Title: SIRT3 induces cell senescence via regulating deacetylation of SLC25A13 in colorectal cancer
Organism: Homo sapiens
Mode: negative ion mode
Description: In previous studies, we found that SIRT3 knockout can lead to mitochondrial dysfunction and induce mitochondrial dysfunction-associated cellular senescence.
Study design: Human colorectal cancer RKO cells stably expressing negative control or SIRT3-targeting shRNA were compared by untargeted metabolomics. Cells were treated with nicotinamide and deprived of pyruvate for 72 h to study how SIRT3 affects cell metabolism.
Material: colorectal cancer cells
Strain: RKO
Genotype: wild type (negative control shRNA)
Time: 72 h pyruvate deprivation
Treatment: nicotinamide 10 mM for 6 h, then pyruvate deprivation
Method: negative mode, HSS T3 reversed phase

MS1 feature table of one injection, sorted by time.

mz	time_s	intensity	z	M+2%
506.3224	676	1.4e6	1	-
313.2371	676	8.9e5	-	-
227.1274	676	6.3e5	-	-
798.5257	676	5.0e5	-	-
583.3340	676	4.6e5	-	-
299.1485	676	4.6e5	-	-
91.0282	676	2.6e5	-	-
888.6201	676	2.1e5	-	-
507.2899	676	1.9e5	-	-
107.0362	676	1.7e5	-	-
610.3700	676	1.6e5	-	-
634.3312	677	9.6e5	-	-
772.5092	677	4.4e5	-	-
775.5930	677	4.0e5	-	-
872.5604	677	3.1e5	-	-
689.4924	677	2.6e5	-	-
616.3593	677	2.5e5	-	-
558.3124	677	2.2e5	-	-
870.5435	677	2.1e5	-	-
761.5478	677	1.8e5	-	-
765.4999	677	1.7e5	-	-
765.5797	677	1.7e5	-	-
559.2847	677	1.7e5	-	-
786.5623	677	1.5e5	-	-
806.5793	678	1.8e6	1	-
511.3031	678	3.4e5	-	-
818.5872	678	2.5e5	1	-
546.2808	678	2.5e5	-	-
714.2745	678	2.4e5	-	-
555.2704	678	2.2e5	-	-
856.6024	678	2.2e5	-	-
604.3707	678	1.7e5	-	-
135.0486	678	1.5e5	-	-
852.5718	679	5.5e5	1	-
638.2740	679	5.4e5	-	-
96.8355	679	5.1e5	-	-
497.3466	679	4.7e5	-	-
686.4735	679	2.8e5	-	-
698.5099	679	2.3e5	-	-
353.0474	680	1.1e6	-	-
763.5650	680	8.7e5	-	-
187.1323	680	7.7e5	-	-
790.5928	680	6.8e5	1	-
506.2867	680	6.5e5	-	-
528.2710	680	6.3e5	1	-
571.2866	680	6.1e5	1	-
635.3346	680	3.3e5	-	-
601.3237	680	3.3e5	-	-
816.5718	680	3.1e5	1	-
259.1539	680	2.2e5	-	-
839.5963	680	1.8e5	-	-
795.5476	680	1.7e5	-	-
105.0439	680	1.6e5	-	-
822.5655	680	1.5e5	-	-
484.2744	681	5.7e5	-	-
257.1746	681	4.1e5	-	-
211.1324	681	2.9e5	-	-
452.3131	681	2.6e5	-	-
721.5383	681	1.7e5	-	-
117.0538	681	1.5e5	-	-
497.2869	681	1.5e5	-	-
522.2815	682	1.5e6	-	-
496.3026	682	8.5e5	-	-
763.5289	682	4.1e5	-	-
197.0188	682	3.1e5	-	-
844.5274	682	2.4e5	-	-
584.2967	682	2.3e5	-	-
394.2346	682	1.7e5	-	-
266.1502	683	2.1e6	-	-
415.3161	683	6.4e5	-	-
790.5549	683	5.9e5	-	-
504.3077	683	4.8e5	1	-
586.3433	683	4.6e5	-	-
99.0432	683	1.5e5	-	-
287.2215	684	7.3e5	-	-
544.3038	684	3.0e5	-	-
815.5517	684	2.8e5	-	-
201.1481	684	1.7e5	-	-
424.2452	685	1.7e6	-	-
267.1426	685	7.5e5	-	-
760.5465	685	3.2e5	-	-
236.1040	685	2.8e5	-	-
794.5448	685	2.8e5	-	-
667.1874	685	2.8e5	-	-
305.2472	685	2.2e5	-	-
718.5261	685	2.1e5	-	-
241.1796	685	1.9e5	-	-
269.1384	685	1.9e5	-	-
335.2216	685	1.8e5	-	-
434.1749	685	1.6e5	-	-
221.1533	685	1.6e5	-	-
524.3335	686	1.5e6	1	-
832.5953	686	9.8e5	-	-
788.5780	686	8.4e5	1	-
464.3137	686	7.1e5	1	-
523.2850	686	4.4e5	-	-
621.3014	686	3.7e5	-	-
537.3002	686	2.9e5	-	-
878.5869	686	2.3e5	-	-
731.4169	686	1.6e5	-	-
450.2969	687	1.3e6	1	-
554.3439	687	1.1e6	1	-
722.4946	687	6.9e5	-	-
764.5755	687	3.8e5	-	-
554.3794	687	3.2e5	-	-
448.2451	687	2.8e5	-	-
793.5335	687	2.5e5	-	-
732.5151	687	2.0e5	-	-
333.1340	688	2.5e5	-	-
827.5604	689	6.5e5	-	-
688.4891	689	5.6e5	-	-
569.2706	689	5.2e5	-	-
829.5762	689	5.2e5	-	-
825.5447	689	4.1e5	-	-
496.2660	689	3.6e5	-	-
750.5739	689	2.1e5	-	-
736.5118	689	2.1e5	-	-
525.3003	689	2.0e5	-	-
752.5318	689	2.0e5	-	-
215.1637	689	1.8e5	-	-
180.9713	689	1.6e5	-	-
492.3076	690	6.9e5	1	-
838.5926	690	3.6e5	-	-
723.4976	690	3.1e5	-	-
207.1375	690	2.9e5	-	-
833.5984	690	2.2e5	-	-
267.1517	690	1.7e5	-	-
734.5300	690	1.7e5	-	-
494.2868	690	1.5e5	-	-
762.5256	691	9.8e5	-	-
850.5566	691	6.1e5	1	-
343.2110	691	4.5e5	-	-
820.5658	691	4.3e5	1	-
283.1902	691	2.9e5	-	-
812.5775	691	2.8e5	1	-
89.3970	691	2.6e5	-	-
876.5713	691	2.3e5	-	-
762.5621	692	1.8e6	-	-
509.2862	692	1.8e6	-	-
719.5316	692	1.3e6	1	-
788.5403	692	1.2e6	1	-
524.2972	692	7.5e5	-	-
89.3986	692	4.8e5	-	-
213.1481	692	3.8e5	-	-
83.0639	692	3.4e5	-	-
435.2497	692	3.4e5	-	-
598.3429	692	3.0e5	-	-
842.5127	692	2.9e5	1	-
83.1692	692	2.7e5	-	-
799.5288	692	2.7e5	-	-
814.5926	692	2.5e5	-	-
89.5101	692	2.3e5	-	-
83.0625	692	1.8e5	-	-
83.1681	692	1.6e5	-	-
817.6119	692	1.5e5	-	-
826.5567	693	1.1e6	-	-
630.3692	693	8.5e5	1	-
86.0599	693	4.2e5	-	-
481.2554	693	3.5e5	-	-
791.5590	693	3.1e5	-	-
86.2839	693	3.0e5	-	-
687.5397	693	2.9e5	1	-
770.4952	693	2.4e5	-	-
92.2893	693	2.3e5	-	-
299.2578	693	2.2e5	-	-
848.4694	693	1.5e5	-	-
828.5723	694	1.1e6	-	-
824.5414	694	8.9e5	-	-
736.5467	694	3.6e5	-	-
792.5334	694	2.6e5	-	-
86.0584	694	2.3e5	-	-
764.5418	694	2.3e5	-	-
89.1746	694	2.3e5	-	-
816.4977	694	2.2e5	-	-
184.9142	694	2.2e5	-	-
86.1714	694	1.9e5	-	-
836.5767	694	1.9e5	-	-
353.2142	694	1.9e5	-	-
702.5340	694	1.7e5	-	-
287.2216	695	4.9e5	-	-
463.2818	695	2.4e5	-	-
854.5864	695	2.4e5	-	-
351.2161	696	4.0e5	-	-
601.3433	696	4.0e5	-	-
528.3075	696	3.3e5	-	-
508.3389	696	1.5e5	-	-
134.8927	697	2.0e6	-	-
459.2596	697	8.5e5	-	-
437.2385	697	6.1e5	-	-
458.2754	697	4.7e5	-	-
410.2195	697	4.3e5	-	-
492.1790	697	4.2e5	-	-
640.3972	697	2.6e5	-	-
464.2743	697	2.2e5	-	-
536.2971	698	8.9e5	-	-
502.2684	698	7.7e5	-	-
848.5334	698	3.7e5	1	-
887.5496	698	3.5e5	-	-
504.2663	698	2.5e5	-	-
818.5509	698	2.4e5	-	-
